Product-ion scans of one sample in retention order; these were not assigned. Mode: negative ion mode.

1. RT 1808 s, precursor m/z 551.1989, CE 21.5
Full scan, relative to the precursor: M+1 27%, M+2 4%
m/z 68.994 [11], 112.984 [100]

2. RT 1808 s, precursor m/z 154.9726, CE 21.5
m/z 58.990 [11], 60.986 [26], 68.994 [17], 112.984 [100]

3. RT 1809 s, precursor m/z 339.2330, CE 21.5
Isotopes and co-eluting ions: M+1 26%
m/z 163.112 [4], 339.233 [100]

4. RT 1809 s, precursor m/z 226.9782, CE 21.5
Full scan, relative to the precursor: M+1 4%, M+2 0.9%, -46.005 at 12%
m/z 68.994 [9], 112.984 [100]

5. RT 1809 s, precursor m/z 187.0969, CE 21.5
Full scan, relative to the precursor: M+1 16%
m/z 67.069 [2], 99.924 [8], 115.920 [6], 116.926 [2], 121.121 [2], 125.096 [47], 142.897 [11], 142.942 [2], 143.070 [2], 143.898 [15], 158.892 [17], 159.893 [18], 175.942 [2], 187.097 [100]

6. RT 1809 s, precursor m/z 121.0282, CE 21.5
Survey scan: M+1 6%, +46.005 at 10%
m/z 67.273 [2], 70.576 [16], 94.028 [3], 121.028 [100]

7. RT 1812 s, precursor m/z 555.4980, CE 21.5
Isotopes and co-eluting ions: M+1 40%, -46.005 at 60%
m/z 91.021 [5], 135.829 [2], 216.995 [2], 311.865 [1], 345.814 [2], 437.512 [2], 463.450 [8], 555.499 [100]

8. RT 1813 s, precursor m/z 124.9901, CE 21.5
m/z 96.959 [96], 104.022 [8], 105.067 [9], 124.990 [100]

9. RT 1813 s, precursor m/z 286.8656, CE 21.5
m/z 112.984 [11], 160.888 [12], 254.875 [100]

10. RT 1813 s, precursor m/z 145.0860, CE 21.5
m/z 83.049 [24], 99.080 [10], 99.924 [7], 100.932 [41], 101.059 [27], 101.932 [5], 115.919 [100], 116.919 [10], 145.086 [17]

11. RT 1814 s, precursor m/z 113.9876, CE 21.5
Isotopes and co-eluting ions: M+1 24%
m/z 57.033 [5], 68.994 [100], 69.998 [90], 113.988 [17]

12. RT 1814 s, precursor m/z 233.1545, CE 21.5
m/z 71.067 [3], 71.071 [2], 112.984 [7], 138.999 [21], 144.952 [2], 157.885 [2], 158.884 [2], 176.941 [2], 188.942 [10], 200.866 [5], 200.940 [8], 201.864 [4], 201.941 [7], 233.155 [100]

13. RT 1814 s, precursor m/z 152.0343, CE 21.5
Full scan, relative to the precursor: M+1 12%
m/z 59.013 [2], 69.960 [19], 108.044 [2], 122.036 [2], 152.034 [100]

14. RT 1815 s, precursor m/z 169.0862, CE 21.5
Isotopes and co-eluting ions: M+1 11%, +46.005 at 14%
m/z 71.049 [9], 97.064 [15], 109.919 [6], 119.922 [7], 123.080 [7], 125.059 [22], 125.096 [100], 134.864 [16], 134.893 [13], 169.086 [63]

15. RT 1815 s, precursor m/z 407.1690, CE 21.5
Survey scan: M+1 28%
m/z 68.994 [9], 112.984 [100], 210.757 [4], 265.974 [4]

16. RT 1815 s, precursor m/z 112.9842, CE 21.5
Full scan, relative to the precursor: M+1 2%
m/z 68.994 [100], 112.984 [9]

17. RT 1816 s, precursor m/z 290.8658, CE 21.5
m/z 164.888 [13], 258.876 [100], 290.866 [4]

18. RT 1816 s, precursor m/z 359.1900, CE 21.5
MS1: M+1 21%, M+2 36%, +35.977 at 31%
m/z 67.923 [15], 90.972 [15], 92.050 [14], 97.907 [15], 97.982 [16], 112.984 [37], 122.837 [14], 130.031 [15], 209.786 [16], 216.826 [15], 233.165 [100], 295.182 [48], 311.299 [17]

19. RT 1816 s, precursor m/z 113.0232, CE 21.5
m/z 68.994 [100]

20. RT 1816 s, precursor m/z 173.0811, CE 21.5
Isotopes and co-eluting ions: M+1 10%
m/z 59.012 [8], 61.987 [4], 76.958 [4], 78.953 [9], 111.080 [51], 112.984 [18], 115.919 [3], 116.928 [4], 127.112 [4], 129.054 [5], 129.091 [5], 129.878 [7], 155.070 [4], 173.081 [100]

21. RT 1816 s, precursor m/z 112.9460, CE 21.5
m/z 68.994 [100]

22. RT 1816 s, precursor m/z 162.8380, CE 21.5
m/z 68.978 [15], 68.982 [34], 71.013 [2], 81.871 [2], 91.021 [3], 118.991 [8], 119.049 [7], 162.838 [100]

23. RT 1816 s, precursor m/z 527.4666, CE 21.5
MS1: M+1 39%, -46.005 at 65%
m/z 91.020 [3], 93.016 [2], 112.984 [3], 201.139 [1], 212.910 [4], 241.913 [6], 325.844 [2], 343.230 [2], 435.421 [5], 527.466 [100]

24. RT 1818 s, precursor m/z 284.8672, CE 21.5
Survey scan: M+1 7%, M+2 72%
m/z 70.094 [17], 112.984 [5], 158.890 [10], 252.877 [100], 252.903 [4]

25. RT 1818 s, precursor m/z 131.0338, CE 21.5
m/z 85.064 [48], 87.044 [100], 113.925 [36], 118.965 [14], 131.033 [33]

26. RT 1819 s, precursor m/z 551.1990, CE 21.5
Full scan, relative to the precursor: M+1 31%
m/z 68.994 [10], 112.984 [100]

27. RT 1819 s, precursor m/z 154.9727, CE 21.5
m/z 58.990 [9], 60.986 [23], 68.994 [17], 112.984 [100]

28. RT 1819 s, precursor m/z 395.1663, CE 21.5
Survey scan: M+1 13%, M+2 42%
m/z 68.984 [68], 233.166 [81], 249.918 [75], 340.341 [66], 359.192 [100]

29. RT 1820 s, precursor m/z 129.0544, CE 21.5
m/z 61.987 [24], 85.028 [100], 101.023 [40], 106.856 [22], 129.055 [50]

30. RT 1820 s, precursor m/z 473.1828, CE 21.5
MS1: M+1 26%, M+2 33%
m/z 68.994 [11], 71.083 [6], 71.088 [15], 71.092 [8], 112.984 [100], 391.147 [4], 437.401 [5]

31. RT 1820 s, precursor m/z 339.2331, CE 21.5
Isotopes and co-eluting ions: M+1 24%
m/z 163.112 [4], 339.233 [100]

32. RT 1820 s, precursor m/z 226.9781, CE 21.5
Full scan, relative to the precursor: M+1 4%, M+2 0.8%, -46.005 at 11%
m/z 68.994 [8], 112.984 [100]

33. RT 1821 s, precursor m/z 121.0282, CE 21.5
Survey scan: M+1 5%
m/z 61.987 [4], 73.024 [2], 94.028 [3], 121.028 [100]

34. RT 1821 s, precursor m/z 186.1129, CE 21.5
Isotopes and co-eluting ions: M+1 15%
m/z 59.012 [3], 112.984 [3], 125.096 [52], 142.897 [9], 148.863 [3], 158.892 [14], 169.086 [3], 186.113 [100]

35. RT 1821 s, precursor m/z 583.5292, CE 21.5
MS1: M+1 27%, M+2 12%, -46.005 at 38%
m/z 63.003 [2], 71.084 [4], 71.089 [6], 71.092 [5], 91.021 [5], 112.984 [3], 123.855 [2], 133.068 [3], 169.117 [2], 442.271 [3], 491.483 [7], 502.141 [3], 542.902 [2], 583.529 [100]

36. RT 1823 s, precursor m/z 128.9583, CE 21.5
m/z 71.084 [38], 71.089 [43], 71.092 [45], 82.062 [19], 85.028 [100], 101.023 [26], 118.028 [24]

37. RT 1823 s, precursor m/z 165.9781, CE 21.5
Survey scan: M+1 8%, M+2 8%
m/z 57.974 [1], 134.005 [1], 165.978 [100]

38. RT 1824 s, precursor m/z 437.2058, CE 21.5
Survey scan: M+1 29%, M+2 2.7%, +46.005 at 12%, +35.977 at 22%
m/z 68.994 [10], 70.452 [4], 112.984 [100]

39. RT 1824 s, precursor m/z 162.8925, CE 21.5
m/z 91.021 [3], 118.991 [10], 119.012 [4], 119.049 [6], 147.118 [2], 162.893 [100]

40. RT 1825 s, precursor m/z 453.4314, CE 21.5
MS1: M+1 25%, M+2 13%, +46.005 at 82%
m/z 52.042 [2], 59.012 [13], 91.009 [2], 103.144 [3], 112.984 [4], 147.953 [3], 252.975 [3], 356.157 [3], 406.254 [3], 453.432 [100]

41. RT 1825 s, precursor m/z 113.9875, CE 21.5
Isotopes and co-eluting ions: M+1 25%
m/z 59.049 [5], 68.994 [100], 69.998 [86], 113.988 [14]

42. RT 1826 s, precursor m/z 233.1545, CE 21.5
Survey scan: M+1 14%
m/z 100.924 [2], 112.984 [8], 138.999 [19], 145.923 [1], 157.885 [2], 158.884 [2], 159.893 [2], 176.941 [2], 188.942 [10], 200.866 [5], 200.939 [8], 201.864 [4], 201.941 [10], 233.155 [100]

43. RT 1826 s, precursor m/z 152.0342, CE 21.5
m/z 69.959 [26], 108.045 [2], 122.036 [4], 152.034 [100]

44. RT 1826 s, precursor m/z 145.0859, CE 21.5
m/z 83.049 [25], 99.080 [12], 99.924 [7], 100.932 [31], 101.059 [25], 101.932 [8], 115.919 [100], 116.919 [12], 145.086 [19]

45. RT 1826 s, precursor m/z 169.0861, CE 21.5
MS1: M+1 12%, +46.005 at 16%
m/z 69.094 [100], 71.049 [5], 83.049 [6], 97.064 [14], 124.849 [4], 125.059 [11], 125.096 [67], 126.100 [6], 134.863 [5], 169.086 [45]

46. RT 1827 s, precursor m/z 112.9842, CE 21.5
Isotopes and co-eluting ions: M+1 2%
m/z 68.994 [100], 112.984 [10]

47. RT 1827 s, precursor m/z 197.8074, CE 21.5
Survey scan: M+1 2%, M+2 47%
m/z 61.987 [1], 101.980 [1], 103.975 [5], 112.984 [3], 160.841 [9], 162.838 [24], 197.807 [100]

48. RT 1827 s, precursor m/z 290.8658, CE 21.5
m/z 164.888 [11], 258.876 [100]

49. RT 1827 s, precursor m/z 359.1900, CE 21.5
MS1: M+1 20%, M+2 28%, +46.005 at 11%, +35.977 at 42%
m/z 81.086 [17], 91.020 [17], 112.984 [38], 209.061 [16], 233.165 [100], 291.300 [15], 295.182 [42], 359.185 [21]

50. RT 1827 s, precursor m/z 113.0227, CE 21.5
m/z 68.994 [100]

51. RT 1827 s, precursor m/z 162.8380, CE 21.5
m/z 61.987 [2], 118.991 [8], 119.049 [6], 162.838 [100]

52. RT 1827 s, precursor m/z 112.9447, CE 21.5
m/z 68.994 [100]

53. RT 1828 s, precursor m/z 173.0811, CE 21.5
m/z 57.033 [5], 59.012 [9], 75.084 [3], 76.957 [6], 78.953 [7], 83.049 [3], 99.924 [5], 111.080 [47], 112.984 [16], 127.112 [8], 129.054 [4], 129.878 [4], 173.081 [100]

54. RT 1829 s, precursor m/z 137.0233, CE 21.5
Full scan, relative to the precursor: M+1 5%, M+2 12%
m/z 93.033 [100], 94.028 [6], 98.959 [5], 108.020 [20], 137.023 [88]

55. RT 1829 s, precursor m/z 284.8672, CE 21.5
m/z 112.984 [6], 158.890 [12], 252.877 [100]

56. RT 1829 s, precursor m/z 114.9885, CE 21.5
m/z 57.033 [4], 68.994 [100], 71.012 [12], 71.049 [5], 97.930 [7], 99.924 [49], 114.988 [11]

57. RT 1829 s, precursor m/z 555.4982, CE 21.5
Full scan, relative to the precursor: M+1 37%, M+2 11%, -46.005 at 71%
m/z 70.941 [11], 78.959 [2], 91.021 [4], 93.017 [2], 93.986 [2], 127.952 [2], 195.031 [2], 357.957 [3], 463.453 [7], 555.498 [100]

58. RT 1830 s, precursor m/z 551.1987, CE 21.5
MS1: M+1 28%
m/z 68.994 [11], 112.984 [100]

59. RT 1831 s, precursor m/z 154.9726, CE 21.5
m/z 58.990 [12], 60.986 [29], 68.979 [16], 68.983 [12], 68.994 [16], 112.984 [100]

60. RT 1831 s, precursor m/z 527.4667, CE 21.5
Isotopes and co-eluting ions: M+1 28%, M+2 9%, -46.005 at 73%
m/z 60.064 [1], 90.074 [1], 91.021 [3], 93.016 [1], 99.019 [1], 112.984 [2], 116.927 [2], 134.156 [1], 212.910 [5], 215.934 [2], 241.913 [6], 435.420 [4], 511.439 [2], 527.467 [100]

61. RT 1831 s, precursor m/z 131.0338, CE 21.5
m/z 85.064 [52], 87.044 [100], 99.925 [30], 113.925 [52], 121.149 [17], 131.034 [52]

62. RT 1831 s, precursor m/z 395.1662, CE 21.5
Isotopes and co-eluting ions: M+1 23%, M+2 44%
m/z 233.166 [100], 303.942 [81], 338.409 [86]

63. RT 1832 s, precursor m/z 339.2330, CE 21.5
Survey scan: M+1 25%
m/z 163.111 [4], 339.233 [100]

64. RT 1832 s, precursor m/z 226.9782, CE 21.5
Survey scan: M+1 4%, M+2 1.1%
m/z 68.994 [8], 112.984 [100]

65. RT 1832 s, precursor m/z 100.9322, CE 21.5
m/z 99.924 [37], 100.925 [66], 100.932 [100], 100.945 [52]

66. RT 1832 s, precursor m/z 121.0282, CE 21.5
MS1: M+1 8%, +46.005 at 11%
m/z 52.063 [2], 74.053 [2], 94.029 [3], 121.028 [100]

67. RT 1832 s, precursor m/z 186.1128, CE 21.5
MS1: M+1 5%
m/z 99.924 [3], 125.096 [47], 142.094 [3], 142.897 [8], 158.892 [14], 186.113 [100]

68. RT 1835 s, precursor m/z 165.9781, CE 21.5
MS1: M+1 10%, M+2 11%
m/z 57.974 [1], 134.006 [2], 165.978 [100]

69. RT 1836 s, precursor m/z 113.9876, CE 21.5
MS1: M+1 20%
m/z 57.033 [5], 59.049 [5], 68.994 [100], 69.998 [87], 113.988 [15]

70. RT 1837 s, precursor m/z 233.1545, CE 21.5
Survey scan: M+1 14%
m/z 83.049 [2], 112.984 [9], 120.081 [2], 137.003 [2], 138.999 [26], 157.884 [3], 158.884 [2], 159.893 [3], 188.942 [10], 200.866 [3], 200.939 [10], 201.865 [3], 201.940 [8], 233.155 [100]

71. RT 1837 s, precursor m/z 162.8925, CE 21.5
m/z 118.992 [5], 119.013 [2], 119.049 [7], 136.138 [2], 139.909 [2], 162.893 [100]

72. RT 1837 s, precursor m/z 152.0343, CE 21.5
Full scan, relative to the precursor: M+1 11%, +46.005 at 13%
m/z 70.086 [20], 108.044 [3], 122.036 [6], 152.034 [100]

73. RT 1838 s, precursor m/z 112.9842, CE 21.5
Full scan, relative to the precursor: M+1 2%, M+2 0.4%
m/z 68.994 [100], 112.984 [10]

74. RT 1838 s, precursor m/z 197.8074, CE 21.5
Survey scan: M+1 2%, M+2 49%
m/z 103.975 [4], 112.984 [2], 160.841 [10], 162.838 [25], 197.807 [100]

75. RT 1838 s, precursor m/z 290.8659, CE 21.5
m/z 164.888 [12], 258.876 [100]

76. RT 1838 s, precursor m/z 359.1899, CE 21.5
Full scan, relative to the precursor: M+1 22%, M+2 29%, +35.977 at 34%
m/z 83.962 [18], 112.984 [57], 233.165 [100], 295.181 [35]

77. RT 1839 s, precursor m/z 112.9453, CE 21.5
m/z 68.994 [100]

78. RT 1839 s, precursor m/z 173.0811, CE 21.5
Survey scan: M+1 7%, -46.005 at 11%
m/z 52.997 [4], 57.033 [4], 59.012 [13], 76.957 [8], 78.953 [10], 111.080 [59], 112.984 [15], 127.111 [4], 128.938 [4], 129.091 [8], 129.878 [6], 155.070 [5], 156.894 [6], 173.081 [100]

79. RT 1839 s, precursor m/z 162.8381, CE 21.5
m/z 66.932 [1], 87.987 [2], 91.021 [3], 118.992 [8], 119.049 [7], 162.838 [100]

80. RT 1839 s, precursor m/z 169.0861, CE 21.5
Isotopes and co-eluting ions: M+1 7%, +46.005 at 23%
m/z 71.049 [10], 97.064 [14], 125.060 [15], 125.096 [100], 134.864 [16], 134.893 [8], 166.894 [6], 169.086 [61]

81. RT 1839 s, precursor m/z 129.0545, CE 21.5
m/z 50.906 [10], 61.987 [14], 67.891 [10], 69.958 [100], 85.028 [44], 129.054 [23]

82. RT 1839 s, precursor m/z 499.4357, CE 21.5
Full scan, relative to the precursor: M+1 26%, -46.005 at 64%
m/z 61.987 [2], 71.080 [2], 71.086 [8], 71.090 [4], 71.094 [3], 93.016 [2], 112.984 [9], 176.952 [2], 243.066 [2], 251.762 [2], 282.877 [2], 407.337 [3], 407.390 [7], 499.435 [100]

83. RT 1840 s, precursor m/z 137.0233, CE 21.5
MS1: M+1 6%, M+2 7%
m/z 93.033 [100], 93.044 [14], 108.020 [16], 137.023 [83]

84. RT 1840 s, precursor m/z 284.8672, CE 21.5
m/z 112.984 [8], 158.889 [10], 252.877 [100]

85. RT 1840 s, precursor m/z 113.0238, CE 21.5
m/z 68.994 [100]

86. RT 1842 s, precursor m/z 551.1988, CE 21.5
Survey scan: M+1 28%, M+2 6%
m/z 68.994 [11], 112.984 [100]

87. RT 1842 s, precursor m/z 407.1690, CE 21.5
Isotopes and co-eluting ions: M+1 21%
m/z 68.994 [11], 71.016 [15], 112.984 [100], 313.697 [4]

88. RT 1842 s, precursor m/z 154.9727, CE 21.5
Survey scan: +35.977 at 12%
m/z 58.990 [13], 60.986 [31], 68.937 [17], 68.941 [14], 68.994 [20], 112.984 [100]

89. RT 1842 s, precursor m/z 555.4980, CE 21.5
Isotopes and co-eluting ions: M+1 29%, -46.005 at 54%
m/z 68.979 [19], 68.983 [21], 91.020 [3], 91.090 [2], 133.068 [3], 254.306 [2], 272.019 [2], 463.455 [6], 464.004 [2], 555.498 [100]

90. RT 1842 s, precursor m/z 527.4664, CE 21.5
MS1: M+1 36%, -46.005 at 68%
m/z 91.021 [2], 93.017 [2], 112.984 [3], 194.018 [1], 199.850 [3], 212.910 [7], 215.933 [2], 241.915 [7], 241.936 [1], 403.402 [1], 435.421 [4], 507.171 [1], 519.768 [1], 527.466 [100]

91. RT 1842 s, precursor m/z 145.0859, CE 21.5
m/z 70.941 [12], 83.049 [18], 99.080 [15], 99.924 [5], 100.932 [28], 101.059 [24], 115.919 [100], 116.920 [10], 116.927 [5], 145.086 [18]

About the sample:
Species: Solanum lycopersicum
Acquired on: Thermo Q Exactive Plus Orbitrap
Preparation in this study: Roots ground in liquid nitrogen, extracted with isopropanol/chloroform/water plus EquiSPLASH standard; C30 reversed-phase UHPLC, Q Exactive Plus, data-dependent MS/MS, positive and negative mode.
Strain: Moneymaker
Material: roots
Method: C30 reversed phase, negative mode
Treatment: hypoxia (48 h waterlogging)
Extract: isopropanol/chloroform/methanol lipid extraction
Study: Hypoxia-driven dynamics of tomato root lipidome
